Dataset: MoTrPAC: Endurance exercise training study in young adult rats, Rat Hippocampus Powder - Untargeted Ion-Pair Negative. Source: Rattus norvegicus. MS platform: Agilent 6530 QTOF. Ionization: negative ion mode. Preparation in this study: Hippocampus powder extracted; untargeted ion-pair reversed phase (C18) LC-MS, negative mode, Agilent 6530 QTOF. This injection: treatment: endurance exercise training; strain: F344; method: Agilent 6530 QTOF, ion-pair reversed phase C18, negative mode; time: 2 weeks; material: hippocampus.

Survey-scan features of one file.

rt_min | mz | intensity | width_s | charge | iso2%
9.70 | 694.002 | 1.2e3 | 6 | - | -
9.72 | 868.003 | 5.0e3 | 5 | 1 | 18
9.72 | 464.000 | 4.2e3 | 8 | 1 | -
9.72 | 950.991 | 1.7e3 | 6 | - | -
9.72 | 889.985 | 1.7e3 | 5 | - | -
9.72 | 146.967 | 1.4e3 | 9 | - | -
9.72 | 191.018 | 1.4e3 | 9 | - | -
9.72 | 487.974 | 1.2e3 | 6 | - | -
9.72 | 424.975 | 1.2e3 | 8 | - | -
9.72 | 661.029 | 1.2e3 | 7 | - | -
9.72 | 601.991 | 1.2e3 | 4 | - | -
9.73 | 504.079 | 3.8e3 | 7 | 1 | -
9.73 | 678.097 | 2.9e3 | 7 | - | -
9.73 | 628.009 | 2.6e3 | 5 | - | -
9.73 | 807.000 | 1.5e3 | 7 | - | -
9.73 | 160.045 | 1.4e3 | 5 | - | -
9.73 | 119.036 | 1.2e3 | 8 | - | -
9.75 | 184.987 | 2.0e3 | 6 | - | -
9.75 | 561.970 | 1.8e3 | 8 | 1 | -
9.75 | 1004.993 | 1.5e3 | 6 | - | -
9.75 | 649.992 | 1.3e3 | 5 | - | -
9.75 | 984.385 | 1.1e3 | 6 | 1 | -
9.77 | 282.954 | 2.3e3 | 5 | - | -
9.77 | 708.145 | 1.4e3 | 5 | 1 | -
9.77 | 137.039 | 1.3e3 | 4 | - | -
9.78 | 306.077 | 4.2e3 | 6 | 1 | -
9.78 | 539.985 | 2.8e3 | 5 | - | -
9.78 | 827.045 | 2.4e3 | 5 | 1 | -
9.78 | 59.015 | 1.8e3 | 14 | - | -
9.78 | 529.123 | 1.7e3 | 7 | 1 | -
9.78 | 1146.069 | 1.4e3 | 4 | 1 | -
9.78 | 928.059 | 1.2e3 | 6 | - | -
9.78 | 500.962 | 1.1e3 | 5 | - | -
9.80 | 959.985 | 3.5e3 | 4 | 1 | -
9.80 | 938.003 | 2.3e3 | 4 | - | -
9.82 | 369.277 | 1.8e3 | 9 | - | -
9.82 | 1129.122 | 1.5e3 | 6 | - | -
9.83 | 1107.141 | 4.6e3 | 4 | 1 | -
9.83 | 696.144 | 4.5e3 | 8 | 1 | -
9.83 | 904.015 | 3.4e3 | 3 | - | -
